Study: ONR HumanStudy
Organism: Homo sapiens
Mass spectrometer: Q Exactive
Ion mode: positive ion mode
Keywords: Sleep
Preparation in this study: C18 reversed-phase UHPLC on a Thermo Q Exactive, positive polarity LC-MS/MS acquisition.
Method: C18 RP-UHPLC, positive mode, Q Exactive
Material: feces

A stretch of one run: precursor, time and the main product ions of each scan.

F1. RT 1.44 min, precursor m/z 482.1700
69.034	9
97.029	9
106.029	54
109.029	11
119.050	10
124.039	75
137.060	100
138.065	11
147.044	93
167.073	37
179.070	73
250.074	30
268.080	56
321.104	44
339.116	29
363.113	22
434.153	34
466.324	9

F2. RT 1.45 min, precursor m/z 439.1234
111.045	2
123.045	2
135.046	3
137.016	2
137.025	11
139.039	100
140.044	7
151.041	11
163.041	3
181.050	3
247.965	5
265.976	5
289.070	70
290.073	14
307.086	7
358.986	12
418.030	2

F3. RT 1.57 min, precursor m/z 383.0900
69.034	7
85.029	6
90.977	6
97.029	9
153.056	10
175.062	6
181.052	10
185.083	17
193.088	6
225.094	25
249.114	9
253.088	7
269.855	6
270.854	21
301.109	8
309.887	5
329.104	9
383.094	100

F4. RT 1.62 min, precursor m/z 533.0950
145.087	11
153.057	22
158.976	23
174.971	11
185.083	12
198.972	25
200.984	71
216.981	19
234.990	100
241.989	19
257.015	22
284.003	19
311.025	29
319.016	22
341.037	20
386.033	10
401.061	26
419.069	10

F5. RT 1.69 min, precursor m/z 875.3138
167.072	2
185.081	8
235.097	2
397.146	29
398.149	5
501.056	4
501.090	4
501.158	100
502.161	24
503.173	3

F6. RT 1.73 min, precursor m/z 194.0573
72.937	14
89.060	7
107.049	12
109.959	23
111.968	10
113.964	100
125.964	7
131.974	53
135.044	10
135.080	18
149.961	8
163.075	7
167.070	12
170.973	8
172.977	8
179.034	42
188.925	10
194.057	41

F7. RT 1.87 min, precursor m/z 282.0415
92.049	8
99.044	7
108.044	26
124.087	53
125.091	13
158.007	39
159.010	6
199.005	11
205.047	12
206.039	94
207.043	12
213.113	7
241.015	80
242.018	11
259.026	100
260.028	14
265.142	16
277.036	8

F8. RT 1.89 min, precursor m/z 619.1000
202.006	3
203.011	6
213.117	3
214.121	24
215.124	3
277.050	55
278.056	7
279.048	14
295.060	68
296.064	10
297.059	20
341.012	66
342.015	11
343.010	21
359.023	100
360.025	17
361.021	35
382.039	4

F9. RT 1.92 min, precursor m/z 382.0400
181.052	5
203.011	12
213.114	9
214.121	39
277.023	4
277.050	71
278.055	11
279.048	25
295.060	91
296.064	14
297.059	34
319.117	8
341.012	67
342.015	12
343.010	27
359.023	100
360.026	21
361.021	43

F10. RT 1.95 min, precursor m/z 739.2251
64.995	3
123.045	4
142.038	4
146.072	3
151.040	4
177.058	4
181.051	11
205.049	13
205.104	3
301.046	3
301.071	23
409.210	4
431.133	6
461.142	100
462.146	30

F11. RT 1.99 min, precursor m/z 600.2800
102.091	7
151.041	4
159.082	3
181.050	6
187.078	3
189.094	2
216.126	2
249.076	3
249.112	100
250.115	17
267.127	2
303.085	17
304.089	4

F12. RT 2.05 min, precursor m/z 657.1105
85.029	4
109.030	4
137.061	13
147.046	4
181.049	100
182.056	10
197.084	8
205.049	4
252.983	9
294.989	17
313.006	8
321.004	13
339.021	12
397.022	16
401.036	3
415.032	26
431.049	8
449.062	10

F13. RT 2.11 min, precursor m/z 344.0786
181.049	16
182.053	3
225.021	2
227.036	6
243.031	6
245.023	5
245.047	100
246.050	15
247.026	17
247.047	3
248.029	3
257.046	3
263.057	5
275.057	12
285.041	3
303.051	22
304.054	4
321.062	6

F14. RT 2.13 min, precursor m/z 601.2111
81.034	3
85.029	3
97.029	8
123.045	3
137.061	3
151.041	11
155.071	3
157.051	3
181.050	100
182.056	6
199.063	7
205.050	9
213.074	4
225.077	3
249.114	3
325.094	5
357.122	9
601.209	36

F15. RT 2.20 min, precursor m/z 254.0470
69.070	5
70.958	6
72.937	13
90.948	13
95.085	13
99.044	6
113.964	14
131.974	6
151.020	15
185.026	48
186.029	5
203.036	10
213.041	11
213.923	7
215.036	100
231.031	11
231.052	5
233.047	54

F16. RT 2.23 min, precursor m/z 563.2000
85.029	20
95.011	18
113.022	18
137.060	32
167.070	53
181.052	20
185.042	30
189.052	28
201.037	25
202.061	37
203.056	100
204.076	67
205.047	25
205.085	22
249.112	54
250.085	19
353.137	40
365.085	38

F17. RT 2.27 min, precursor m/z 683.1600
91.057	25
159.082	6
167.072	12
181.049	59
187.077	7
219.105	10
239.098	11
249.112	100
250.120	19
359.036	17
375.150	12
429.095	6
445.100	5
457.102	11
461.099	12
465.093	14
493.116	37
637.170	12

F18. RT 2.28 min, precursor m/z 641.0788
81.034	4
109.028	10
181.049	100
182.053	11
238.963	3
252.979	6
294.989	7
312.999	4
321.004	9
335.021	3
339.016	10
349.000	3
361.000	6
379.011	5
397.021	11
415.032	11
433.021	24
434.024	5

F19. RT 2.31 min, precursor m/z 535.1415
85.028	10
103.040	6
107.050	7
127.041	7
127.077	4
135.046	5
137.061	4
145.052	7
145.088	17
163.076	11
167.070	29
181.052	11
192.039	15
195.102	100
196.108	6
219.103	4
291.124	10
535.141	22

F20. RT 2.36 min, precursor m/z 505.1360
85.028	3
172.953	9
177.164	6
181.050	4
183.011	3
190.964	3
201.021	4
205.048	5
223.041	21
224.044	3
241.052	100
242.055	16
283.062	76
284.065	13
325.072	4
343.082	5
357.097	4
445.116	4

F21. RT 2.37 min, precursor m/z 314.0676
113.964	2
151.039	3
181.052	2
226.052	3
227.036	6
243.031	4
245.023	5
245.047	100
246.050	15
263.057	5
273.041	8
291.052	14
292.055	2

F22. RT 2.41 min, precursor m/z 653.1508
151.041	9
167.070	17
181.050	44
187.078	16
219.102	14
249.112	100
250.115	15
362.046	11
375.052	11
377.069	14
429.065	12
435.075	14
445.098	13
461.090	26
462.102	8
491.101	12
493.116	89
494.119	30

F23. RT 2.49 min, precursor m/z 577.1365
137.060	17
167.070	16
181.050	30
205.047	17
219.066	15
234.086	100
234.993	13
235.094	14
351.067	38
369.079	24
370.089	9
385.073	23
386.084	10
387.088	18
415.092	13
431.167	64
432.179	12
531.130	21

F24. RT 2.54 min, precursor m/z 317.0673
90.948	2
99.044	5
101.060	2
107.049	2
125.096	2
174.969	3
181.049	12
187.005	4
225.021	5
243.031	8
261.041	100
262.044	15
269.046	4
279.051	4
287.055	3
299.056	7
317.068	9

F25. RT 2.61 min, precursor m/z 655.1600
85.029	15
97.029	7
107.050	11
137.061	10
151.041	13
151.077	10
155.072	6
163.077	5
167.072	16
173.062	12
177.094	13
181.050	100
205.050	18
205.089	16
217.088	6
219.103	6
331.155	9
477.130	18

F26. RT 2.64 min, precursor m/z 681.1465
158.976	18
161.060	25
167.070	90
173.060	21
181.050	20
187.076	21
193.086	18
205.086	20
216.979	17
219.105	19
234.989	43
281.010	15
291.030	35
473.091	100
474.094	35
491.100	27
635.142	59
636.143	24

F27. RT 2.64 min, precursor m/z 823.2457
81.034	4
97.028	3
167.070	15
173.059	4
205.086	5
217.086	5
243.031	7
247.096	3
261.003	3
261.015	5
261.041	100
262.044	12
279.052	4
303.051	4
383.149	3
405.084	29
406.087	6
661.194	8

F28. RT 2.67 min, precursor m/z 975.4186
395.204	100
396.207	23
603.204	17
604.207	6

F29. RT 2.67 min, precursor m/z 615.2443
135.118	6
137.061	4
167.073	6
175.150	4
181.049	17
209.082	7
211.171	4
234.990	9
265.088	9
283.098	21
284.106	6
307.103	4
325.110	9
337.108	13
409.139	6
427.141	100
428.145	27
429.151	5

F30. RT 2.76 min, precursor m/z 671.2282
137.061	5
151.039	8
163.077	3
177.094	3
181.049	17
205.047	100
206.051	9
218.058	4
415.143	4
429.160	3
641.234	4
671.230	11

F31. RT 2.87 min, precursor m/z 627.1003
89.060	7
106.030	6
124.039	10
137.060	13
151.075	26
181.049	100
182.053	35
189.091	13
213.145	8
255.105	7
265.147	6
266.150	6
268.081	8
285.116	6
287.127	16
313.148	7
331.153	30
598.239	7

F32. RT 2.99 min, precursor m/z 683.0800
91.057	8
137.062	5
172.087	8
204.116	10
205.050	11
252.022	6
309.040	26
311.044	6
327.051	53
328.059	7
329.048	12
359.032	5
373.002	100
374.005	16
375.000	34
391.013	56
392.015	10
393.010	20

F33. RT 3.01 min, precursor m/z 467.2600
81.070	9
93.070	5
95.050	8
95.086	9
99.045	10
107.086	10
109.065	10
123.081	4
125.097	10
127.040	5
137.061	12
153.092	5
165.092	8
169.051	10
181.051	9
183.103	8
351.181	5
467.266	100

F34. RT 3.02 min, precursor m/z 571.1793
93.071	3
95.050	3
97.065	4
125.097	3
137.062	9
167.070	14
177.056	4
179.071	3
181.050	24
184.073	16
283.098	21
325.113	10
337.116	9
409.137	3
427.141	100
428.144	30
429.151	4
469.158	4

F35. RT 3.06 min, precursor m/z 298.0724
93.070	4
99.044	7
107.049	61
109.065	5
133.065	5
183.010	4
187.112	5
197.891	4
201.021	13
215.901	3
239.036	8
253.880	7
257.046	17
265.143	14
275.057	100
276.060	18
293.067	4
298.073	3

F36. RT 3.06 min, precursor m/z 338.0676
72.937	6
90.948	7
201.021	6
205.031	5
239.036	5
257.046	12
269.046	7
271.062	8
275.057	77
276.060	5
279.030	27
280.033	5
297.041	100
298.044	19
298.074	4
315.051	84
316.055	16
317.055	4

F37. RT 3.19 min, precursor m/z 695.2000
107.050	22
137.060	32
151.040	5
174.970	8
181.052	17
198.971	13
216.979	39
234.992	7
246.989	31
265.054	6
307.014	12
337.088	39
338.097	7
353.089	29
354.091	7
355.098	100
356.102	30
397.115	15

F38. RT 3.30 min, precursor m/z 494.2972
95.050	5
99.044	6
107.049	6
107.086	6
125.096	14
135.082	7
151.077	5
153.091	6
165.093	5
189.114	7
227.127	12
245.137	9
396.326	27
397.329	11
414.336	100
415.340	37
461.238	7
494.293	22

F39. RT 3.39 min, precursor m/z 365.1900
81.070	13
83.050	11
93.070	14
95.049	12
95.086	17
99.044	22
107.085	16
109.101	14
111.081	12
123.043	12
123.081	14
125.098	15
137.098	12
149.098	13
165.093	14
166.088	12
167.072	14
365.193	100

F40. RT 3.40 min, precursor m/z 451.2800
59.050	9
89.061	14
93.071	8
95.087	12
99.045	12
107.087	11
109.066	9
109.103	9
111.082	10
123.082	10
125.096	14
133.088	11
133.104	9
137.062	10
167.073	9
227.132	10
335.190	12
451.278	100

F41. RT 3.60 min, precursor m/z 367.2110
71.086	12
81.070	21
93.071	16
95.049	14
95.085	23
99.044	21
99.080	14
101.061	15
107.086	21
109.065	16
109.101	20
111.080	13
123.080	16
125.096	17
133.101	14
137.098	12
277.215	18
367.216	100

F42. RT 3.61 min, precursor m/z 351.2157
81.070	29
93.070	23
95.086	24
99.045	63
107.085	31
109.065	23
121.103	20
123.082	22
125.096	65
135.081	22
145.101	20
147.117	19
149.098	23
183.102	39
209.117	43
315.195	19
333.206	33
351.221	100

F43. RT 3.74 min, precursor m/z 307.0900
55.935	24
71.930	8
72.937	17
90.948	19
131.987	6
151.977	8
165.971	10
183.982	9
201.039	7
210.034	6
229.052	14
240.044	6
245.047	25
266.064	13
267.067	100
268.069	10
284.070	16
285.077	38

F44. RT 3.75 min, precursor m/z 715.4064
137.060	3
229.052	7
245.047	25
246.049	3
257.083	6
267.067	100
268.070	17
271.062	3
285.077	34
286.080	7
308.093	3
349.146	23
350.148	6
367.156	23
368.159	6
385.167	31
386.170	9
387.169	3

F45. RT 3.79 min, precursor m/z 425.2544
59.050	6
99.044	6
107.085	4
125.096	6
229.052	11
245.047	46
257.084	8
267.067	91
268.070	11
284.069	5
285.077	38
325.163	4
349.146	27
350.149	7
367.156	24
368.160	5
385.167	13
425.256	100

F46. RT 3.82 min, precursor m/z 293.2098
67.054	60
71.086	62
81.070	90
93.070	82
95.085	100
99.044	50
99.080	62
105.070	48
107.086	89
109.101	61
119.086	51
123.081	65
125.096	73
133.101	58
149.096	51
151.112	83
275.204	50
277.220	64

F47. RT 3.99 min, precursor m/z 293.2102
67.055	33
71.086	39
81.070	43
93.070	43
95.049	69
95.085	57
99.080	45
107.086	47
109.101	32
121.101	28
125.060	32
125.096	28
127.112	28
151.112	93
163.112	38
209.117	100
275.204	31
277.220	35

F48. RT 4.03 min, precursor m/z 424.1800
125.096	2
227.036	4
243.031	4
245.047	52
246.050	6
247.047	3
265.052	39
266.054	6
267.051	2
283.062	100
284.065	16
285.065	3
301.072	21
302.075	4
306.079	2
365.139	2
383.151	4
385.168	3

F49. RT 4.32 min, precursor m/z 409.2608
81.071	11
93.070	12
95.087	14
97.102	7
99.044	11
107.086	13
109.066	8
109.101	9
121.103	8
123.082	7
125.096	12
135.082	8
149.096	9
153.093	7
163.114	8
259.030	7
259.063	10
409.259	100

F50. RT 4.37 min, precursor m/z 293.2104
55.055	60
67.055	59
81.070	82
93.070	84
95.049	74
95.085	82
99.080	66
105.070	52
107.085	78
119.087	53
121.101	52
123.080	59
125.098	65
133.101	53
151.112	100
163.112	54
275.205	89
293.214	92

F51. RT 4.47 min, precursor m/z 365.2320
55.055	34
69.071	35
81.070	47
85.065	51
93.070	48
95.085	76
99.045	34
99.081	37
109.101	46
119.087	35
121.103	34
123.081	46
125.096	58
137.098	39
151.113	34
291.199	49
343.887	35
365.237	100

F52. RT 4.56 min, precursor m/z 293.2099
57.070	45
67.055	44
69.070	32
71.086	50
81.070	54
93.070	41
95.049	43
95.086	55
99.080	49
107.086	51
109.101	43
121.103	41
125.096	34
133.101	44
151.112	100
163.112	37
177.127	37
275.200	72

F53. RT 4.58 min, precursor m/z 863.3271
117.035	3
137.060	24
145.028	36
146.034	4
149.062	3
151.075	6
161.062	3
163.077	3
175.075	4
177.055	100
178.058	9
189.092	4
203.110	5
247.064	3
285.116	3
325.112	3
351.166	4
447.356	3

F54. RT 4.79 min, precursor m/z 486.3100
71.061	66
74.097	100
81.070	68
93.070	53
95.086	67
97.065	45
107.086	80
109.101	53
119.086	83
123.081	69
125.096	83
133.101	43
135.082	47
141.091	88
149.096	45
153.091	45
163.114	60
227.127	75

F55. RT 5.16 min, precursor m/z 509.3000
67.055	50
71.086	43
81.070	83
93.070	65
95.085	92
97.101	45
99.044	54
107.085	97
109.065	48
109.101	87
121.101	60
123.080	56
125.096	100
127.112	61
133.103	55
147.117	49
149.098	43
149.133	44

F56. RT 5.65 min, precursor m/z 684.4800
71.086	49
81.070	92
93.070	72
95.049	53
95.085	100
107.085	82
109.065	47
109.101	63
111.082	56
121.103	55
123.081	53
125.096	99
133.103	48
149.096	54
167.109	48
183.102	47
227.127	54
447.357	52

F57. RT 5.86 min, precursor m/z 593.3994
57.071	40
69.045	100
71.086	31
81.070	62
89.060	81
99.045	30
109.102	31
123.044	39
149.097	33
165.093	29
267.123	31
310.312	55
336.185	32
374.835	37
385.182	47
496.349	36
533.396	35
569.738	34

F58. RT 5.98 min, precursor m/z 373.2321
62.982	3
64.061	3
73.029	3
90.976	100
327.226	95
328.235	22

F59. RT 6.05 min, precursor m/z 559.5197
81.071	6
89.060	4
90.977	8
98.008	4
109.102	4
277.143	6
351.123	4
559.518	100

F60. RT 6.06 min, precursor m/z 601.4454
57.991	4
90.977	7
111.081	6
177.090	10
254.765	6
317.171	100
318.178	20
345.208	7
545.202	7
601.447	45
